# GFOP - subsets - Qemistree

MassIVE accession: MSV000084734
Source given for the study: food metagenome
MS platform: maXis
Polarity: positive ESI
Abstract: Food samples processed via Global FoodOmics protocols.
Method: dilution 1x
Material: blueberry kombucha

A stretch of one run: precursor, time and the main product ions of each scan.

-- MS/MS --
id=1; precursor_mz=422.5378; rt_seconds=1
#M/Z;abundance
131.0013;1.000
149.0111;0.703
307.4951;0.387
167.0272;0.347
317.4954;0.275

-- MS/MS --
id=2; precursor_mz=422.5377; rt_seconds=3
#M/Z;abundance
131.0013;1.000
149.0105;0.680
376.5177;0.315
307.4928;0.305
288.4809;0.259
327.4986;0.229
276.4799;0.209

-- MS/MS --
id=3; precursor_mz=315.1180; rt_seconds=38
#M/Z;abundance
149.0590;1.000
105.0328;0.346
137.0590;0.151
150.0634;0.106
155.0316;0.056
165.0548;0.054
161.0603;0.046
106.0374;0.045
151.0643;0.044
153.0152;0.041
97.0277;0.040
137.0284;0.039
153.0522;0.039
181.0735;0.039
107.0477;0.038
131.0012;0.038
203.0685;0.036

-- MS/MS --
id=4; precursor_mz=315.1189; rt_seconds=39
#M/Z;abundance
149.0592;1.000
105.0327;0.301
153.0559;0.090
137.0590;0.086
155.0296;0.070
149.0151;0.062
150.0629;0.051
181.0705;0.046
191.0703;0.045
189.0559;0.043
151.0449;0.043
185.0378;0.042
173.0572;0.042
151.0724;0.041
195.0635;0.038

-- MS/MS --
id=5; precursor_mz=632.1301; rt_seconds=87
#M/Z;abundance
139.0386;1.000
307.0810;0.858
329.0619;0.472
308.0841;0.124
181.0486;0.123
289.0693;0.095
151.0390;0.087
169.0484;0.080
140.0423;0.079
330.0723;0.066
323.0760;0.057
163.0396;0.049
309.0835;0.039
347.0736;0.039
363.0402;0.036

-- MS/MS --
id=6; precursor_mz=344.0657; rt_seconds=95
#M/Z;abundance
163.0371;1.000
139.0370;0.312
145.0264;0.142
163.0735;0.119
164.0390;0.117
105.0336;0.106
181.0496;0.097
135.0439;0.059
123.0424;0.057
201.0051;0.053
199.0908;0.046

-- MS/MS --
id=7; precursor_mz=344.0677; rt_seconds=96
#M/Z;abundance
163.0371;1.000
139.0364;0.205
135.0422;0.135
163.0763;0.115
181.0502;0.115
105.0316;0.103
199.0923;0.082
117.0301;0.081
145.0301;0.075
147.0405;0.072
198.9896;0.066
109.0280;0.058
165.0436;0.053

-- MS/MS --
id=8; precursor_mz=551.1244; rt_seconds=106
#M/Z;abundance
163.0383;1.000
429.0722;0.182
164.0425;0.134
195.0872;0.120
411.0664;0.102
135.0426;0.090
145.0299;0.075
405.0722;0.063
377.0839;0.060
231.0133;0.058
273.0211;0.048
359.0669;0.047
430.0789;0.047
393.0494;0.043
374.0747;0.041
387.0605;0.036
249.0331;0.035
255.0155;0.034

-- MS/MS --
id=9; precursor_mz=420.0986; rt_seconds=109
#M/Z;abundance
163.0380;1.000
145.0282;0.126
411.0601;0.116
273.0262;0.106
135.0438;0.084
249.0271;0.066
164.0429;0.064
231.0172;0.054
255.0140;0.046
405.0762;0.044
393.0469;0.041
189.0094;0.036
136.0484;0.035
341.0532;0.035
323.0416;0.033
117.0311;0.032

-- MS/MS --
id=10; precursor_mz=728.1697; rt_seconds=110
#M/Z;abundance
377.0843;1.000
163.0384;0.437
378.0875;0.104
355.1016;0.062
374.0753;0.052
164.0414;0.043
585.1119;0.035
429.0685;0.030

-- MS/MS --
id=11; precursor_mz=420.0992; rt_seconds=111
#M/Z;abundance
163.0383;1.000
411.0591;0.201
164.0410;0.171
145.0279;0.125
135.0411;0.111
273.0300;0.106
231.0177;0.089
412.0650;0.059
249.0266;0.056
189.0092;0.054
255.0213;0.054
387.0681;0.051
369.0481;0.044
317.0521;0.039
361.0382;0.039
341.0608;0.038
237.0043;0.037
124.9886;0.036

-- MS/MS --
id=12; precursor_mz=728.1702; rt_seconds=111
#M/Z;abundance
377.0841;1.000
163.0377;0.464
378.0879;0.120
374.0752;0.056
355.1014;0.055
164.0418;0.040
